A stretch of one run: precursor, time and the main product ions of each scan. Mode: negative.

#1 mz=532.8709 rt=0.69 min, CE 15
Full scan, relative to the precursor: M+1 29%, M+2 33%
260.8702 <100>
260.8781 <96>
78.9589 <50>
496.7209 <31>
378.7926 <28>
276.8463 <24>
402.8112 <21>
262.8692 <18>
384.8080 <18>
514.7180 <17>
396.7828 <16>
412.7695 <14>
464.7790 <14>
394.7775 <14>
384.8210 <13>
436.7441 <12>
378.8068 <11>
292.8354 <9>
460.7694 <9>
386.8115 <9>
278.8426 <9>
322.8452 <8>
242.8818 <7>
444.7832 <7>
340.8264 <7>
318.8103 <7>
322.8831 <7>
180.9050 <6>
362.8261 <6>
516.7161 <6>
318.8456 <6>
96.9628 <6>
400.7898 <6>
402.8317 <6>
403.8024 <6>
418.7831 <5>

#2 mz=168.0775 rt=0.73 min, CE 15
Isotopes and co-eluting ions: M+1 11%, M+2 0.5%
107.0596 <100>
78.9577 <77>
151.0475 <57>
168.0746 <55>
96.9714 <51>

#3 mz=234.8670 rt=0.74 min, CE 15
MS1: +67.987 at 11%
96.9602 <100>
125.0354 <86>
179.8407 <66>
78.9597 <61>
152.9942 <61>
129.0353 <52>
81.0813 <45>
92.9249 <34>

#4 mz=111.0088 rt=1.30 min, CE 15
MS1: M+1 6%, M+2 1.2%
98.2947 <100>

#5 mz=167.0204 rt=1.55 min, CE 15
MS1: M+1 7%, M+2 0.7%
96.0223 <100>
73.0321 <83>
124.0156 <67>
167.0218 <58>

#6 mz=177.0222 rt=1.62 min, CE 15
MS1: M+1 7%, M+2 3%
135.0321 <100>
122.0244 <50>
123.0078 <26>
92.0252 <19>
66.0084 <15>
121.0400 <11>
86.9885 <11>
166.0052 <10>
56.0860 <10>
120.0033 <9>
110.0339 <8>
124.9862 <8>
120.0080 <7>
165.0274 <7>
140.8573 <7>
112.0504 <6>
136.0543 <6>
177.0204 <5>
138.0275 <4>
83.0503 <4>
163.8933 <4>

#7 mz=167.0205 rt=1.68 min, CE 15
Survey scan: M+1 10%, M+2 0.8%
96.0203 <100>
124.0157 <67>
167.0243 <59>
63.0238 <31>
58.0423 <17>
69.0102 <17>
90.0314 <16>

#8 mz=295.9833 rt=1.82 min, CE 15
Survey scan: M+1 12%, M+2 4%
164.0572 <100>
148.0405 <30>
133.0156 <27>
203.0014 <24>
123.0450 <18>
194.9726 <16>
200.9857 <16>
121.0297 <14>
106.0285 <14>
172.9877 <13>
149.0353 <11>
295.9826 <11>
171.9843 <10>
277.9774 <9>
146.0239 <9>
121.0267 <9>
224.9828 <8>
108.0233 <7>
216.0252 <7>
118.0301 <6>
150.0551 <6>
120.0467 <6>
204.0058 <5>
150.0310 <5>
165.0626 <5>
121.0511 <5>
93.0341 <5>
216.0298 <5>
149.0316 <4>
149.0417 <4>
147.0273 <4>
251.9979 <4>
118.9393 <4>
252.9972 <4>
167.0196 <4>
170.0223 <4>

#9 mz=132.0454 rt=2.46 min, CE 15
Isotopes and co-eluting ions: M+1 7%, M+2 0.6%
77.0372 <100>
132.0452 <77>

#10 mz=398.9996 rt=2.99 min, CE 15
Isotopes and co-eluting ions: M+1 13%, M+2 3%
187.0066 <100>
107.0500 <75>
189.0028 <66>
188.0102 <63>
189.0117 <15>
108.0522 <15>
79.9566 <7>
82.9704 <2>
109.0559 <2>
105.0345 <2>
190.0073 <2>

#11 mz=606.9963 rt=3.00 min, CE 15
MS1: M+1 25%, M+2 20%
187.0066 <100>
397.0011 <20>
107.0503 <13>
188.0095 <7>
189.0016 <6>
398.9979 <4>
398.0041 <3>
79.9570 <3>

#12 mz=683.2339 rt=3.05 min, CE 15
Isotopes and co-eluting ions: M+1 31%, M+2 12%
187.0067 <100>
107.0500 <17>
188.0086 <7>
397.0011 <5>
381.0588 <3>
188.0129 <3>
159.8929 <3>
670.8919 <3>
79.9552 <3>
473.0819 <3>
415.0133 <3>
212.0012 <3>
394.0451 <2>
394.9871 <2>
453.9665 <2>
171.9459 <2>
323.0330 <2>
398.0002 <2>
374.1017 <2>
429.0486 <2>
474.0643 <2>

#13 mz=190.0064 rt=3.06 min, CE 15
107.0500 <100>
109.0555 <8>
108.0532 <7>
81.9537 <4>
93.0340 <3>
121.0295 <3>
106.0431 <2>
105.0335 <2>

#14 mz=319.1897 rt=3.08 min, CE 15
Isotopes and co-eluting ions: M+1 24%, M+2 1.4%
149.0603 <100>
187.0054 <100>
138.0917 <94>
230.1251 <88>
195.1302 <78>
278.2178 <68>
159.0445 <64>
163.0367 <62>
195.0999 <62>
139.0385 <58>
237.1153 <58>
302.1026 <46>
96.0457 <45>
145.0671 <44>
191.0019 <42>
253.1438 <40>
179.0054 <40>
75.0064 <38>
255.1350 <38>
106.0450 <36>
238.9450 <36>
242.0455 <34>
193.8877 <32>
239.1277 <32>
308.0278 <32>
124.0090 <32>
107.0521 <30>
148.8998 <30>
214.8072 <30>
236.0499 <30>

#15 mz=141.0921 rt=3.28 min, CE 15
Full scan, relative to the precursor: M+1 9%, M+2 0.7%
82.8251 <100>

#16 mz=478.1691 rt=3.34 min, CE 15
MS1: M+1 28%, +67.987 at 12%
209.1182 <100>
59.0136 <91>
421.0219 <90>
242.0972 <78>
275.0547 <75>
392.0731 <71>
211.9994 <67>
174.0614 <64>
348.1805 <63>
173.0597 <61>
433.9994 <58>
113.0227 <57>
237.1493 <57>
343.0208 <49>
394.0844 <49>
107.0887 <48>
123.0083 <46>
171.9454 <46>
230.9953 <46>
267.1104 <46>
383.1511 <45>
236.0973 <42>
239.0873 <42>
342.0020 <42>
356.0963 <42>
412.1230 <42>
180.1055 <40>
301.0702 <40>
362.2189 <40>
99.9247 <39>
236.1626 <39>
237.0549 <37>
433.4055 <37>
183.1033 <36>
214.1013 <36>
226.9427 <34>

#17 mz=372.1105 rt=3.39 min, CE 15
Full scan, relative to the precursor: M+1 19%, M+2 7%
292.1537 <100>
372.1112 <52>
191.0701 <15>
293.1579 <15>
135.0451 <8>
199.0961 <7>
155.1081 <4>
113.0218 <4>
222.1092 <4>
293.1711 <4>
192.0744 <4>
197.1169 <3>
314.1474 <3>
136.0490 <3>
274.1458 <3>
179.1128 <3>
197.1120 <3>
122.0337 <3>
246.1101 <3>
209.0157 <3>
290.1393 <3>
85.0290 <2>
358.1366 <2>
71.0132 <2>
181.0883 <2>
199.1357 <2>
109.0250 <2>
135.0365 <2>

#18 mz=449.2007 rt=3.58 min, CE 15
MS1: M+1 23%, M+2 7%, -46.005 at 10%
449.2016 <100>
383.1317 <46>
273.1674 <19>
233.1566 <15>
113.0239 <12>
104.1221 <6>
157.0891 <6>
155.0703 <6>
176.0318 <6>
165.0916 <5>
147.9771 <5>
215.1442 <5>
229.0882 <5>
163.0777 <5>
175.0249 <5>
58.0374 <5>
331.6577 <5>
433.8001 <4>
177.0891 <4>
277.1673 <4>
229.2260 <4>
255.1604 <4>
274.1738 <4>
319.7719 <4>
276.0855 <4>
444.0575 <4>
403.1939 <4>
132.8428 <4>
277.1414 <4>
397.3130 <4>
250.1152 <4>
173.0828 <4>
299.1147 <3>
275.1166 <3>
313.0598 <3>
139.1128 <3>

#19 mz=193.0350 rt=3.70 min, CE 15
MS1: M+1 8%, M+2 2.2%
153.0919 <100>
111.0448 <14>
135.0810 <12>
155.0718 <4>
123.0457 <4>
179.0707 <2>
137.0590 <2>
125.0597 <2>
124.0531 <2>

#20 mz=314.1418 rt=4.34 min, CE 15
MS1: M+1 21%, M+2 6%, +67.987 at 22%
185.0999 <100>
167.0896 <40>
186.1044 <14>
167.0945 <11>
168.0933 <6>
187.0938 <3>
124.0060 <3>
134.0075 <2>
217.8843 <2>
169.0845 <2>

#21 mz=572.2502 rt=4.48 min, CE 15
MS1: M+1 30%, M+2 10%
572.2498 <100>
96.9599 <16>
98.9541 <1>
97.9588 <1>
79.9574 <1>
516.7709 <1>
217.0426 <1>
299.9132 <1>
438.3988 <1>
417.3529 <1>
368.6540 <1>
98.9601 <1>
466.4947 <1>
477.7120 <1>

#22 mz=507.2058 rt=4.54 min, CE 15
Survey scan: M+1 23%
507.2050 <100>
269.1486 <17>
127.0514 <12>
175.0716 <8>
173.8959 <8>
127.0563 <7>
145.0575 <6>
113.0272 <6>
482.0814 <6>
191.9056 <6>
331.1693 <6>
333.0338 <6>
207.1543 <5>
96.9624 <5>
438.0644 <5>
129.0224 <5>
373.1426 <5>
251.1394 <4>
487.8270 <4>
374.0569 <4>
95.0508 <4>
193.0339 <4>
195.9130 <4>
441.1577 <4>
347.0093 <3>
295.6844 <3>
375.2033 <3>
332.1446 <3>
492.2017 <3>
463.1971 <3>
291.8739 <3>
467.3750 <3>
85.0289 <3>
374.0650 <3>
193.0836 <3>
369.2220 <3>

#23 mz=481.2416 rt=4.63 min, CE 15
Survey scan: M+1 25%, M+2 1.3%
345.1547 <100>
481.2404 <63>
83.0129 <23>
346.1602 <22>
87.0104 <20>
116.9281 <17>
211.0921 <16>
202.0995 <15>
413.1405 <14>
345.1753 <14>
414.3144 <13>
246.0841 <11>
304.0891 <11>
189.0523 <10>
424.3281 <10>
467.4436 <10>
301.9238 <9>
415.2052 <9>
129.0203 <9>
212.0021 <9>
413.1507 <7>
221.0470 <7>
119.0498 <7>
347.1682 <7>
367.1359 <7>
475.3172 <7>
152.9165 <6>
87.0076 <6>
197.0032 <6>
191.0195 <6>
322.3438 <6>
404.0132 <5>

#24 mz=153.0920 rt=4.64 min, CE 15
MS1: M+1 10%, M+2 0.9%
92.6918 <100>

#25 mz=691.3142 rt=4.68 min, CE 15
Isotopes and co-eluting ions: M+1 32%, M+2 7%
345.1543 <100>
346.1577 <15>
347.1599 <2>

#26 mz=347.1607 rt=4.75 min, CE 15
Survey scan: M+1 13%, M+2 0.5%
85.0288 <100>
113.0219 <62>
210.2691 <54>
124.0070 <41>
158.9633 <41>
97.0663 <41>
100.0119 <39>
237.0506 <36>
273.0447 <29>
229.0175 <26>
180.1361 <24>
151.0371 <22>
288.2030 <21>
287.2053 <20>
171.1153 <20>
210.0833 <20>
303.1786 <20>
79.0995 <18>
95.0160 <18>
136.0766 <17>
273.1776 <17>
287.1461 <17>
101.0193 <17>
259.0295 <17>
259.0882 <17>
281.0333 <17>
149.0612 <16>
247.1375 <16>
259.1322 <16>
222.1274 <16>
184.0394 <15>
234.9879 <15>
279.7235 <15>
129.0191 <14>
111.0120 <14>
187.1113 <14>

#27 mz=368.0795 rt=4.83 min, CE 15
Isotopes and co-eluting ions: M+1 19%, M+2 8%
191.0708 <100>
368.0786 <82>
135.0451 <75>
288.1229 <57>
289.1259 <18>
192.0756 <11>
208.0957 <5>
136.0473 <4>
225.1119 <4>
287.1265 <4>
261.1140 <4>
147.0458 <3>
163.0397 <3>
232.1019 <3>
235.1069 <3>
136.0521 <3>
173.0607 <3>
174.0666 <3>
111.0633 <3>
164.0798 <3>
271.0523 <3>
201.1300 <2>
351.9096 <2>
265.1069 <2>
276.0492 <2>
94.0272 <2>
307.1228 <2>
249.0962 <2>
96.0454 <2>
149.0553 <2>
172.0367 <2>
201.0606 <2>

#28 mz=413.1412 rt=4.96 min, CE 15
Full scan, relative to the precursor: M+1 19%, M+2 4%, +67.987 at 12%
345.1543 <100>
346.1573 <22>
113.0238 <6>
347.1603 <6>
85.0298 <6>
413.1424 <3>
367.1320 <2>
327.1436 <2>
319.1913 <2>

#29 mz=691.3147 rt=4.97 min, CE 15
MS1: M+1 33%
345.1543 <100>
346.1578 <15>
347.1600 <3>

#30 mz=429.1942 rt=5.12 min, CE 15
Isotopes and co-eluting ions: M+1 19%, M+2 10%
429.1935 <100>
96.9596 <7>
361.1542 <2>
124.0783 <2>
313.0672 <1>
211.0856 <1>
253.1463 <1>
329.1003 <1>
336.0511 <1>
412.1755 <1>
411.1864 <1>
336.0629 <1>
101.0224 <1>
297.1588 <1>
257.1606 <1>
370.1461 <1>
85.0321 <1>

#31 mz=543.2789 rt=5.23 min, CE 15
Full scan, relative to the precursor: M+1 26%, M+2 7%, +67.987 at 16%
323.0529 <100>
543.2791 <100>
499.0849 <77>
429.1071 <40>
301.0758 <38>
368.7816 <18>
349.0919 <17>
115.0062 <16>
157.1015 <16>
464.2891 <15>
414.9754 <14>
420.0878 <14>
96.9615 <13>
369.1722 <13>
199.0374 <13>
152.0407 <12>
461.7009 <12>
339.8628 <11>
301.0832 <11>
174.9601 <10>
337.0502 <10>
304.8492 <10>
346.1336 <10>
498.0908 <10>
341.2384 <9>
437.0999 <9>
287.1948 <9>
384.9835 <9>
186.9344 <9>
477.1999 <8>
309.0345 <8>
331.2487 <8>
474.1513 <8>
135.0071 <8>
202.9063 <8>
430.1167 <8>

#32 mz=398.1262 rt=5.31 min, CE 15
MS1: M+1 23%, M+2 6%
318.1703 <100>
398.1261 <37>
319.1740 <17>
148.0523 <12>
217.0873 <11>
161.0600 <5>
234.1145 <4>
320.1726 <3>
205.0863 <2>

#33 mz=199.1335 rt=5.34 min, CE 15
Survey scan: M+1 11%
199.1315 <100>
125.0585 <34>
197.1193 <27>
143.0675 <24>
129.0331 <15>
97.0662 <15>
127.0687 <15>
130.0433 <9>
132.1713 <8>

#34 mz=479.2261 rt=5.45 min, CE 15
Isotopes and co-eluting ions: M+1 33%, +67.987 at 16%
201.0189 <100>
302.0725 <26>
202.0205 <23>
113.0235 <12>
301.0685 <8>
243.0654 <6>
173.0221 <6>
199.0374 <5>
411.2019 <5>
95.0138 <4>
117.0342 <4>
229.0158 <4>
346.2309 <4>
240.8264 <4>
164.0108 <4>
328.1447 <4>
85.0282 <4>
153.0901 <4>
75.0101 <3>
258.0854 <3>
154.0421 <3>
241.0522 <3>
214.0567 <3>
73.0316 <3>
116.9274 <3>
281.0070 <3>
434.1113 <3>
129.9086 <3>
228.0376 <3>
138.0225 <3>
131.0699 <3>
303.1315 <3>
326.7997 <3>
281.0615 <3>
324.3879 <2>
142.0948 <2>

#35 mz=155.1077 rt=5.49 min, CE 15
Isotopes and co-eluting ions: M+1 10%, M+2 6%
155.1097 <100>
96.9105 <76>
72.3124 <37>
125.0051 <29>

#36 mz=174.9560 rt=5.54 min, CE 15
102.9718 <100>

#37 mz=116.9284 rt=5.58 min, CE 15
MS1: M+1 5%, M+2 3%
99.9257 <100>
100.1335 <56>

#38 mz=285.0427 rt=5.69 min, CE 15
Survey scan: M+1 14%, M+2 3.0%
161.0971 <100>
205.0846 <82>
205.0898 <49>
106.0424 <30>
221.0776 <20>
206.0878 <17>
162.1014 <15>
171.9152 <9>
199.1855 <8>
219.1388 <7>
163.0760 <6>
179.0743 <6>
229.1018 <5>
107.0482 <5>
167.8906 <5>
151.0396 <5>
187.0111 <4>
132.9056 <4>
195.1027 <4>
144.0438 <4>
149.9079 <4>
150.0324 <4>
242.1454 <4>
151.0323 <4>
199.1115 <3>
133.0309 <3>
194.9279 <3>
79.9593 <3>
131.8969 <3>
285.0414 <3>
149.0593 <3>
150.9187 <3>
205.9025 <3>
218.8681 <3>
135.0440 <3>
175.0718 <3>

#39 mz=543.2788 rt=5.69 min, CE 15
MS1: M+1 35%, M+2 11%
543.2781 <100>
525.2689 <1>
425.2543 <1>
337.2379 <1>
113.0240 <1>
85.0291 <1>
75.0082 <1>

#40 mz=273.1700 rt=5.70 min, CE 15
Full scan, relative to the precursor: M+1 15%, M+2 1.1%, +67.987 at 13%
163.0393 <100>
178.0624 <31>
164.0424 <27>
135.0445 <24>
273.1689 <21>
228.1036 <16>
193.0866 <16>
159.0460 <13>
178.0679 <11>
139.1120 <11>
115.0398 <10>
152.0784 <10>
172.0524 <10>
178.1223 <9>
158.0367 <9>
193.1620 <8>
81.9638 <7>
211.0762 <6>
232.1036 <6>
146.0386 <6>
147.0861 <6>
142.1256 <5>
206.0469 <5>
163.0957 <5>
163.9958 <5>
256.0896 <5>
127.0515 <4>
158.1828 <4>
166.8637 <4>
191.1111 <4>
106.9822 <4>
178.0855 <4>
158.0570 <4>
160.0482 <4>
116.0444 <3>
189.0520 <3>

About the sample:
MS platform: Waters SYNAPT G2-S
